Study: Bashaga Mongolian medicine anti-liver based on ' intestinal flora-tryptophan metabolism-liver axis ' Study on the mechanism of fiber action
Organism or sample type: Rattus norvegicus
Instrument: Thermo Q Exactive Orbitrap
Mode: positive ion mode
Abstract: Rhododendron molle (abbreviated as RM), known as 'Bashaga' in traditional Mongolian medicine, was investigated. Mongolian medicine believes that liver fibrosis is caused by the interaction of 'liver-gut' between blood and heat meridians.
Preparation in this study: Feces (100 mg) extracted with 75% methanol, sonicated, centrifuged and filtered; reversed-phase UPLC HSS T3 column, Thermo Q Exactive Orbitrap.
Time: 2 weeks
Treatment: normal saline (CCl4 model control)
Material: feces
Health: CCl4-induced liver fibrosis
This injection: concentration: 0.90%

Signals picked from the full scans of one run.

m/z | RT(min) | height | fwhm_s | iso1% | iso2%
190.1077 | 2.39 | 1.0e6 | 17 | - | -
248.1494 | 2.39 | 1.0e6 | 6 | - | -
290.1350 | 2.39 | 9.9e5 | 11 | - | -
123.0557 | 2.39 | 9.9e5 | 10 | - | -
245.1136 | 2.39 | 8.6e5 | 13 | - | -
266.0887 | 2.39 | 8.0e5 | 8 | - | -
174.1129 | 2.39 | 7.9e5 | 13 | - | -
114.0554 | 2.39 | 7.7e5 | 8 | - | -
185.1288 | 2.39 | 7.5e5 | 25 | - | -
320.1452 | 2.39 | 7.3e5 | 8 | - | -
234.0984 | 2.39 | 7.2e5 | 13 | - | -
200.1284 | 2.39 | 7.0e5 | 15 | - | -
175.1193 | 2.39 | 6.6e5 | 13 | - | -
218.1027 | 2.39 | 6.6e5 | 15 | - | -
302.1350 | 2.39 | 6.3e5 | 15 | - | -
272.1607 | 2.39 | 5.9e5 | 23 | - | -
216.1710 | 2.39 | 5.7e5 | 9 | - | -
223.1081 | 2.39 | 5.6e5 | 32 | - | -
296.0993 | 2.39 | 5.5e5 | 13 | - | -
383.2295 | 2.39 | 5.2e5 | 8 | - | -
316.1506 | 2.39 | 4.6e5 | 15 | - | -
114.0667 | 2.39 | 4.5e5 | 38 | - | -
282.1199 | 2.39 | 3.9e5 | 8 | - | -
157.1339 | 2.39 | 3.8e5 | 13 | - | -
180.0658 | 2.39 | 3.5e5 | 21 | - | -
142.0502 | 2.39 | 3.3e5 | 10 | - | -
276.1447 | 2.39 | 2.6e5 | 15 | - | -
210.1128 | 2.42 | 2.0e6 | 17 | - | -
200.1033 | 2.42 | 1.9e6 | 10 | - | -
269.1499 | 2.42 | 1.9e6 | 21 | - | -
291.1553 | 2.42 | 1.8e6 | 10 | - | -
303.1191 | 2.42 | 1.8e6 | 8 | - | -
212.0921 | 2.42 | 1.8e6 | 17 | - | -
273.1447 | 2.42 | 1.7e6 | 10 | - | -
215.1030 | 2.42 | 1.6e6 | 10 | - | -
213.1237 | 2.42 | 1.5e6 | 15 | - | -
227.1029 | 2.42 | 1.4e6 | 15 | - | -
268.0933 | 2.42 | 1.3e6 | 10 | - | -
289.1397 | 2.42 | 1.3e6 | 10 | - | -
130.0502 | 2.42 | 1.2e6 | 10 | - | -
174.0764 | 2.42 | 1.2e6 | 13 | - | -
298.1764 | 2.42 | 1.2e6 | 12 | - | -
171.1131 | 2.42 | 1.2e6 | 13 | - | -
259.1656 | 2.42 | 1.2e6 | 12 | - | -
272.1244 | 2.42 | 1.2e6 | 10 | - | -
271.1404 | 2.42 | 1.2e6 | 10 | - | -
186.1240 | 2.42 | 1.1e6 | 8 | - | -
155.0341 | 2.42 | 1.1e6 | 10 | - | -
304.1395 | 2.42 | 1.1e6 | 10 | - | -
181.0974 | 2.42 | 9.8e5 | 10 | - | -
275.1603 | 2.42 | 9.7e5 | 10 | - | -
242.1026 | 2.42 | 8.9e5 | 15 | - | -
238.0712 | 2.42 | 8.8e5 | 10 | - | -
126.0554 | 2.42 | 8.5e5 | 15 | - | -
202.1189 | 2.42 | 8.4e5 | 8 | - | -
197.0925 | 2.42 | 8.1e5 | 12 | - | -
304.1504 | 2.42 | 8.0e5 | 15 | - | -
365.1824 | 2.42 | 8.0e5 | 8 | - | -
218.0848 | 2.42 | 7.9e5 | 8 | - | -
150.0777 | 2.42 | 7.2e5 | 8 | - | -
305.1347 | 2.42 | 7.1e5 | 17 | - | -
230.1390 | 2.42 | 7.1e5 | 15 | - | -
224.0920 | 2.42 | 6.9e5 | 12 | - | -
269.1610 | 2.42 | 6.6e5 | 10 | - | -
128.0710 | 2.42 | 6.5e5 | 23 | - | -
268.1296 | 2.42 | 6.4e5 | 17 | - | -
147.1131 | 2.42 | 6.3e5 | 25 | - | -
265.1185 | 2.42 | 6.1e5 | 23 | - | -
187.1444 | 2.42 | 5.9e5 | 12 | - | -
256.0819 | 2.42 | 5.9e5 | 12 | - | -
312.1556 | 2.42 | 5.4e5 | 27 | - | -
301.1508 | 2.42 | 5.3e5 | 17 | - | -
317.1712 | 2.42 | 4.8e5 | 15 | - | -
330.1662 | 2.42 | 4.8e5 | 21 | - | -
331.1974 | 2.42 | 4.4e5 | 10 | - | -
317.1348 | 2.42 | 4.3e5 | 13 | - | -
255.1441 | 2.42 | 4.3e5 | 15 | - | -
315.1662 | 2.42 | 4.0e5 | 10 | - | -
228.0870 | 2.42 | 3.7e5 | 34 | - | -
328.1505 | 2.42 | 3.7e5 | 15 | - | -
232.1184 | 2.42 | 3.5e5 | 23 | - | -
157.0975 | 2.42 | 3.3e5 | 13 | - | -
270.1088 | 2.42 | 3.2e5 | 10 | - | -
183.0769 | 2.42 | 3.0e5 | 10 | - | -
276.1348 | 2.42 | 2.8e5 | 32 | - | -
209.1288 | 2.46 | 1.8e6 | 15 | - | -
246.1452 | 2.46 | 1.6e6 | 10 | - | -
186.0764 | 2.46 | 1.5e6 | 17 | - | -
260.1972 | 2.46 | 1.5e6 | 12 | - | -
288.2033 | 2.46 | 1.4e6 | 10 | - | -
128.1074 | 2.46 | 1.2e6 | 10 | - | -
233.1498 | 2.46 | 1.2e6 | 12 | - | -
236.1131 | 2.46 | 1.1e6 | 10 | - | -
286.1401 | 2.46 | 1.0e6 | 15 | - | -
195.1132 | 2.46 | 1.0e6 | 17 | - | -
211.1081 | 2.46 | 1.0e6 | 21 | - | -
261.1812 | 2.46 | 9.7e5 | 10 | - | -
257.1499 | 2.46 | 9.5e5 | 12 | - | -
160.1444 | 2.46 | 9.4e5 | 8 | - | -
287.1243 | 2.46 | 9.2e5 | 15 | - | -
266.1867 | 2.46 | 9.0e5 | 13 | - | -
156.0771 | 2.46 | 9.0e5 | 19 | - | -
244.1295 | 2.46 | 8.9e5 | 17 | - | -
310.1764 | 2.46 | 8.2e5 | 19 | - | -
244.2023 | 2.46 | 8.0e5 | 8 | - | -
318.1662 | 2.46 | 7.5e5 | 15 | - | -
202.1441 | 2.46 | 7.4e5 | 10 | - | -
201.1237 | 2.46 | 7.2e5 | 23 | - | -
240.0870 | 2.46 | 7.0e5 | 13 | - | -
256.1295 | 2.46 | 7.0e5 | 15 | - | -
274.1400 | 2.46 | 7.0e5 | 15 | - | -
314.1714 | 2.46 | 6.4e5 | 29 | - | -
270.0976 | 2.46 | 6.2e5 | 10 | - | -
315.1555 | 2.46 | 5.7e5 | 15 | - | -
254.1866 | 2.46 | 5.5e5 | 10 | - | -
167.0819 | 2.46 | 5.1e5 | 17 | - | -
340.1872 | 2.46 | 5.0e5 | 17 | - | -
258.1453 | 2.46 | 4.9e5 | 15 | - | -
329.1710 | 2.46 | 4.6e5 | 19 | - | -
341.1716 | 2.46 | 4.5e5 | 13 | - | -
168.1022 | 2.46 | 4.4e5 | 17 | - | -
262.1290 | 2.46 | 4.3e5 | 25 | - | -
284.0991 | 2.46 | 4.3e5 | 8 | - | -
303.1664 | 2.46 | 4.3e5 | 12 | - | -
232.1296 | 2.46 | 4.1e5 | 8 | - | -
294.2182 | 2.46 | 4.1e5 | 8 | - | -
256.0929 | 2.46 | 4.0e5 | 13 | - | -
255.0978 | 2.46 | 4.0e5 | 8 | - | -
357.1660 | 2.46 | 3.9e5 | 12 | - | -
179.0819 | 2.46 | 3.9e5 | 17 | - | -
344.1819 | 2.46 | 3.9e5 | 30 | - | -
285.1563 | 2.46 | 3.7e5 | 15 | - | -
311.1244 | 2.46 | 3.4e5 | 25 | - | -
335.1817 | 2.46 | 3.2e5 | 8 | - | -
234.1340 | 2.46 | 3.2e5 | 19 | - | -
172.0608 | 2.46 | 3.0e5 | 15 | - | -
310.1400 | 2.46 | 3.0e5 | 25 | - | -
251.1030 | 2.46 | 2.9e5 | 15 | - | -
209.0925 | 2.46 | 2.5e5 | 34 | - | -
196.0608 | 2.46 | 2.3e5 | 19 | - | -
224.1284 | 2.49 | 2.0e6 | 10 | - | -
229.1187 | 2.49 | 1.5e6 | 13 | - | -
159.1496 | 2.49 | 1.5e6 | 10 | - | -
239.1393 | 2.49 | 1.5e6 | 23 | - | -
225.1237 | 2.49 | 1.4e6 | 23 | - | -
167.1183 | 2.49 | 1.4e6 | 10 | - | -
160.0972 | 2.49 | 1.4e6 | 6 | - | -
189.1237 | 2.49 | 1.3e6 | 13 | - | -
121.0653 | 2.49 | 1.2e6 | 10 | - | -
300.1922 | 2.49 | 1.1e6 | 10 | - | -
294.1186 | 2.49 | 1.1e6 | 10 | - | -
137.1076 | 2.49 | 1.1e6 | 8 | - | -
198.0765 | 2.49 | 1.0e6 | 15 | - | -
257.1136 | 2.49 | 8.2e5 | 17 | - | -
242.1138 | 2.49 | 7.9e5 | 17 | - | -
185.0924 | 2.49 | 7.7e5 | 10 | - | -
271.1292 | 2.49 | 7.7e5 | 17 | - | -
300.1557 | 2.49 | 7.6e5 | 15 | - | -
190.1441 | 2.49 | 7.4e5 | 13 | - | -
239.1030 | 2.49 | 7.1e5 | 10 | - | -
230.1027 | 2.49 | 7.0e5 | 19 | - | -
324.1922 | 2.49 | 6.6e5 | 13 | - | -
142.0865 | 2.49 | 6.5e5 | 19 | - | -
241.1550 | 2.49 | 6.5e5 | 21 | - | -
153.0661 | 2.49 | 6.5e5 | 15 | - | -
127.0394 | 2.49 | 6.5e5 | 25 | - | -
194.1181 | 2.49 | 6.4e5 | 8 | - | -
284.1608 | 2.49 | 6.4e5 | 23 | - | -
299.1246 | 2.49 | 6.0e5 | 21 | - | -
294.1551 | 2.49 | 6.0e5 | 8 | - | -
342.1551 | 2.49 | 5.7e5 | 10 | - | -
190.0713 | 2.49 | 5.4e5 | 15 | - | -
207.1131 | 2.49 | 5.3e5 | 21 | - | -
208.0972 | 2.49 | 5.0e5 | 17 | - | -
284.1246 | 2.49 | 4.9e5 | 21 | - | -
188.1284 | 2.49 | 4.9e5 | 17 | - | -
326.1713 | 2.49 | 4.8e5 | 25 | - | -
294.1453 | 2.49 | 4.6e5 | 15 | - | -
399.1764 | 2.49 | 4.6e5 | 17 | - | -
199.1445 | 2.49 | 4.5e5 | 19 | - | -
111.0446 | 2.49 | 4.4e5 | 15 | - | -
222.1127 | 2.49 | 4.2e5 | 23 | - | -
312.1445 | 2.49 | 4.1e5 | 30 | - | -
283.1407 | 2.49 | 4.1e5 | 12 | - | -
298.1401 | 2.49 | 3.9e5 | 25 | - | -
353.1711 | 2.49 | 3.7e5 | 19 | - | -
319.1506 | 2.49 | 3.3e5 | 15 | - | -
329.1822 | 2.49 | 3.1e5 | 8 | - | -
164.0709 | 2.49 | 2.8e5 | 21 | - | -
171.0767 | 2.49 | 2.6e5 | 23 | - | -
225.0875 | 2.49 | 2.6e5 | 21 | - | -
281.1499 | 2.52 | 1.8e6 | 19 | - | -
148.0396 | 2.52 | 1.6e6 | 8 | - | -
228.1347 | 2.52 | 1.6e6 | 15 | - | -
240.1235 | 2.52 | 1.5e6 | 10 | - | -
194.0816 | 2.52 | 1.5e6 | 10 | - | -
241.1186 | 2.52 | 1.2e6 | 19 | - | -
212.1032 | 2.52 | 1.1e6 | 10 | - | -
253.1187 | 2.52 | 9.1e5 | 25 | - | -
275.1241 | 2.52 | 9.1e5 | 11 | - | -
169.0975 | 2.52 | 8.6e5 | 19 | - | -
282.1452 | 2.52 | 8.1e5 | 15 | - | -
199.1081 | 2.52 | 8.0e5 | 23 | - | -
216.1347 | 2.52 | 7.9e5 | 13 | - | -
311.0918 | 2.52 | 7.4e5 | 8 | - | -
269.1138 | 2.52 | 7.1e5 | 15 | - | -
214.1189 | 2.52 | 7.0e5 | 17 | - | -
210.0766 | 2.52 | 6.4e5 | 15 | - | -
260.1499 | 2.52 | 6.4e5 | 17 | - | -
253.0822 | 2.52 | 6.2e5 | 10 | - | -
270.1453 | 2.52 | 6.1e5 | 19 | - | -
203.2235 | 2.52 | 5.9e5 | 6 | - | -
273.1812 | 2.52 | 5.6e5 | 8 | - | -
332.1817 | 2.52 | 5.2e5 | 19 | - | -
278.1869 | 2.52 | 5.0e5 | 8 | - | -
183.1132 | 2.52 | 4.9e5 | 19 | - | -
355.1873 | 2.52 | 4.9e5 | 19 | - | -
173.1289 | 2.52 | 4.8e5 | 15 | - | -
354.2027 | 2.52 | 4.8e5 | 10 | - | -
339.1556 | 2.52 | 4.6e5 | 36 | - | -
290.1715 | 2.52 | 4.4e5 | 21 | - | -
327.1554 | 2.52 | 4.2e5 | 27 | - | -
313.1399 | 2.52 | 4.1e5 | 27 | - | -
317.1820 | 2.52 | 4.1e5 | 23 | - | -
254.1025 | 2.52 | 4.1e5 | 32 | - | -
221.1288 | 2.52 | 4.0e5 | 32 | - | -
348.1768 | 2.52 | 3.8e5 | 8 | - | -
266.1503 | 2.52 | 3.6e5 | 25 | - | -
213.0873 | 2.52 | 3.6e5 | 27 | - | -
280.2027 | 2.52 | 3.5e5 | 11 | - | -
138.0917 | 2.52 | 3.4e5 | 25 | - | -
285.1086 | 2.52 | 3.2e5 | 15 | - | -
280.1297 | 2.52 | 3.2e5 | 10 | - | -
338.1713 | 2.52 | 3.1e5 | 36 | - | -
302.1714 | 2.52 | 2.8e5 | 23 | - | -
216.0872 | 2.52 | 2.8e5 | 25 | - | -
340.1508 | 2.52 | 2.8e5 | 15 | - | -
320.1612 | 2.52 | 2.8e5 | 32 | - | -
280.1660 | 2.56 | 1.3e6 | 21 | - | -
256.1184 | 2.56 | 1.0e6 | 11 | - | -
285.1449 | 2.56 | 9.7e5 | 21 | - | -
264.1345 | 2.56 | 8.8e5 | 23 | - | -
204.1237 | 2.56 | 8.5e5 | 25 | - | -
288.1923 | 2.56 | 8.2e5 | 13 | - | -
115.9646 | 2.56 | 7.3e5 | 42 | - | -
294.1816 | 2.56 | 7.0e5 | 23 | - | -
318.2028 | 2.56 | 5.8e5 | 11 | - | -
238.1078 | 2.56 | 5.7e5 | 19 | - | -
263.1030 | 2.56 | 5.1e5 | 19 | - | -
154.0865 | 2.56 | 4.7e5 | 27 | - | -
275.1969 | 2.56 | 4.7e5 | 11 | - | -
301.1402 | 2.56 | 4.5e5 | 25 | - | -
169.0612 | 2.56 | 3.7e5 | 17 | - | -
193.0976 | 2.56 | 3.5e5 | 21 | - | -
235.1079 | 2.56 | 3.5e5 | 17 | - | -
278.1504 | 2.56 | 3.4e5 | 17 | - | -
234.1241 | 2.60 | 1.2e6 | 11 | - | -
231.1455 | 2.60 | 1.1e6 | 19 | - | -
181.1339 | 2.60 | 6.5e5 | 15 | - | -
346.1977 | 2.60 | 5.7e5 | 15 | - | -
288.1558 | 2.60 | 2.9e5 | 15 | - | -
279.1343 | 2.63 | 1.5e6 | 13 | - | -
200.0922 | 2.63 | 9.7e5 | 13 | - | -
360.2135 | 2.63 | 9.0e5 | 13 | - | -
295.1294 | 2.63 | 7.8e5 | 17 | - | -
248.1142 | 2.63 | 7.3e5 | 17 | - | -
214.1078 | 2.63 | 4.2e5 | 27 | - | -
139.0757 | 2.63 | 3.8e5 | 11 | - | -
237.0871 | 2.63 | 3.7e5 | 17 | - | -
118.0656 | 2.67 | 2.0e6 | 8 | - | -
219.1343 | 2.67 | 1.7e6 | 8 | - | -
142.1230 | 2.67 | 1.5e6 | 11 | - | -
283.1656 | 2.67 | 1.5e6 | 11 | - | -
322.9966 | 2.67 | 1.5e6 | 8 | - | -
511.2923 | 2.67 | 1.3e6 | 6 | - | -
149.0601 | 2.67 | 1.2e6 | 8 | - | -
336.1557 | 2.67 | 1.1e6 | 8 | - | -
242.1503 | 2.67 | 9.9e5 | 11 | - | -
332.2182 | 2.67 | 8.9e5 | 8 | - | -
253.1550 | 2.67 | 8.3e5 | 23 | - | -
206.1180 | 2.67 | 8.2e5 | 8 | - | -
254.1501 | 2.67 | 7.9e5 | 17 | - | -
213.1601 | 2.67 | 6.6e5 | 13 | - | -
252.1233 | 2.67 | 6.4e5 | 21 | - | -
304.1663 | 2.67 | 6.4e5 | 11 | - | -
125.9645 | 2.67 | 6.3e5 | 96 | - | -
323.1602 | 2.67 | 6.1e5 | 17 | - | -
355.1503 | 2.67 | 6.1e5 | 11 | - | -
220.1086 | 2.67 | 6.0e5 | 11 | - | -
274.2016 | 2.67 | 5.9e5 | 8 | - | -
221.0923 | 2.67 | 5.7e5 | 17 | - | -
325.1399 | 2.67 | 5.3e5 | 23 | - | -
312.1921 | 2.67 | 5.2e5 | 23 | - | -
270.1339 | 2.67 | 5.1e5 | 27 | - | -
177.1027 | 2.67 | 5.0e5 | 13 | - | -
294.1342 | 2.67 | 4.7e5 | 11 | - | -
158.1179 | 2.67 | 4.7e5 | 15 | - | -
330.2027 | 2.67 | 4.6e5 | 17 | - | -
114.9646 | 2.67 | 4.6e5 | 47 | - | -
277.1900 | 2.67 | 4.5e5 | 11 | - | -
268.1548 | 2.67 | 4.4e5 | 8 | - | -
313.1762 | 2.67 | 4.1e5 | 25 | - | -
326.2077 | 2.67 | 4.0e5 | 19 | - | -
164.1074 | 2.67 | 3.8e5 | 8 | - | -
282.1817 | 2.67 | 3.8e5 | 21 | - | -
117.9601 | 2.67 | 3.6e5 | 38 | - | -
187.6316 | 2.67 | 3.6e5 | 8 | - | -
268.1183 | 2.67 | 3.5e5 | 15 | - | -
153.0550 | 2.67 | 3.3e5 | 40 | - | -
308.1608 | 2.67 | 3.3e5 | 29 | - | -
382.1978 | 2.67 | 3.0e5 | 23 | - | -
307.1296 | 2.67 | 2.8e5 | 26 | - | -
112.9673 | 2.67 | 2.7e5 | 53 | - | -
148.1124 | 2.70 | 2.0e6 | 8 | - | -
220.1548 | 2.70 | 1.8e6 | 8 | - | -
116.0711 | 2.70 | 1.5e6 | 34 | - | -
237.1601 | 2.70 | 1.5e6 | 13 | - | -
314.2078 | 2.70 | 1.2e6 | 13 | - | -
202.1078 | 2.70 | 1.2e6 | 13 | - | -
236.1284 | 2.70 | 1.0e6 | 8 | - | -
348.1561 | 2.70 | 9.6e5 | 8 | - | -
218.0928 | 2.70 | 9.5e5 | 11 | - | -
362.2079 | 2.70 | 8.4e5 | 11 | - | -
282.1341 | 2.70 | 7.8e5 | 11 | - | -
184.0972 | 2.70 | 7.4e5 | 11 | - | -
244.1184 | 2.70 | 6.9e5 | 27 | - | -
219.1132 | 2.70 | 6.2e5 | 13 | - | -
366.1662 | 2.70 | 6.0e5 | 11 | - | -
198.1129 | 2.70 | 5.6e5 | 13 | - | -
178.9910 | 2.70 | 5.6e5 | 117 | - | -
318.1455 | 2.70 | 5.5e5 | 11 | - | -
351.2283 | 2.70 | 5.0e5 | 8 | - | -
309.1449 | 2.70 | 4.6e5 | 30 | - | -
389.2037 | 2.70 | 4.4e5 | 13 | - | -
293.1499 | 2.70 | 4.2e5 | 23 | - | -
324.1558 | 2.70 | 3.8e5 | 25 | - | -
228.1235 | 2.70 | 3.7e5 | 30 | - | -
352.1870 | 2.70 | 3.6e5 | 38 | - | -
192.1023 | 2.70 | 3.2e5 | 17 | - | -
358.1977 | 2.70 | 3.2e5 | 19 | - | -
308.1971 | 2.70 | 3.2e5 | 28 | - | -
131.9302 | 2.70 | 3.1e5 | 21 | - | -
233.1289 | 2.70 | 2.7e5 | 11 | - | -
410.1929 | 2.70 | 2.2e5 | 8 | - | -
165.9833 | 2.74 | 1.4e6 | 72 | - | -
111.9689 | 2.74 | 1.2e6 | 66 | - | -
186.1128 | 2.74 | 1.0e6 | 8 | - | -
140.0709 | 2.74 | 9.4e5 | 19 | - | -
218.1391 | 2.74 | 7.7e5 | 15 | - | -
296.1610 | 2.74 | 7.5e5 | 11 | - | -
199.9757 | 2.74 | 6.2e5 | 21 | - | -
183.0769 | 2.74 | 5.6e5 | 11 | - | -
216.1235 | 2.74 | 5.6e5 | 19 | - | -
204.1599 | 2.74 | 5.1e5 | 13 | - | -
291.1342 | 2.74 | 4.5e5 | 17 | - | -
250.2017 | 2.74 | 4.3e5 | 6 | - | -
180.9901 | 2.74 | 4.1e5 | 34 | - | -
130.0656 | 2.74 | 4.1e5 | 15 | - | -
292.1296 | 2.74 | 4.0e5 | 9 | - | -
274.1766 | 2.74 | 4.0e5 | 27 | - | -
235.1444 | 2.74 | 4.0e5 | 13 | - | -
374.2290 | 2.74 | 4.0e5 | 9 | - | -
296.1973 | 2.74 | 3.7e5 | 8 | - | -
167.9989 | 2.74 | 3.1e5 | 51 | - | -
100.5106 | 2.74 | 2.9e5 | 19 | - | -
156.1023 | 2.74 | 2.6e5 | 19 | - | -
248.1399 | 2.74 | 2.4e5 | 17 | - | -
174.9538 | 2.74 | 2.3e5 | 30 | - | -
261.1448 | 2.77 | 2.0e6 | 11 | - | -
171.9933 | 2.77 | 1.4e6 | 61 | - | -
208.1336 | 2.77 | 1.4e6 | 11 | - | -
281.1863 | 2.77 | 1.4e6 | 9 | - | -
303.0067 | 2.77 | 1.3e6 | 6 | - | -
172.5204 | 2.77 | 1.2e6 | 6 | - | -
304.1871 | 2.77 | 7.9e5 | 11 | - | -
207.0768 | 2.77 | 7.8e5 | 9 | - | -
319.1512 | 2.77 | 7.2e5 | 11 | - | -
284.1497 | 2.77 | 6.5e5 | 11 | - | -
357.2135 | 2.77 | 6.3e5 | 11 | - | -
287.1605 | 2.77 | 5.4e5 | 34 | - | -
301.1509 | 2.77 | 5.1e5 | 9 | - | -
339.1918 | 2.77 | 4.2e5 | 11 | - | -
191.1183 | 2.77 | 4.0e5 | 17 | - | -
354.1660 | 2.77 | 3.0e5 | 23 | - | -
348.1921 | 2.77 | 2.7e5 | 8 | - | -
252.1598 | 2.77 | 2.5e5 | 13 | - | -
370.1978 | 2.77 | 2.2e5 | 11 | - | -
177.0550 | 2.77 | 1.9e5 | 9 | - | -
245.1613 | 2.81 | 1.2e6 | 9 | - | -
146.1179 | 2.81 | 1.1e6 | 11 | - | -
346.1154 | 2.81 | 6.1e5 | 9 | - | -
183.1020 | 2.81 | 5.9e5 | 11 | - | -
381.2278 | 2.81 | 5.4e5 | 13 | - | -
150.0554 | 2.81 | 3.7e5 | 9 | - | -
367.1505 | 2.81 | 3.0e5 | 11 | - | -
150.0271 | 2.81 | 2.0e5 | 23 | - | -
181.9781 | 2.81 | 1.5e5 | 11 | - | -
110.5223 | 2.84 | 1.1e6 | 21 | - | -
328.2236 | 2.84 | 1.0e6 | 11 | - | -
383.1819 | 2.84 | 7.1e5 | 11 | - | -
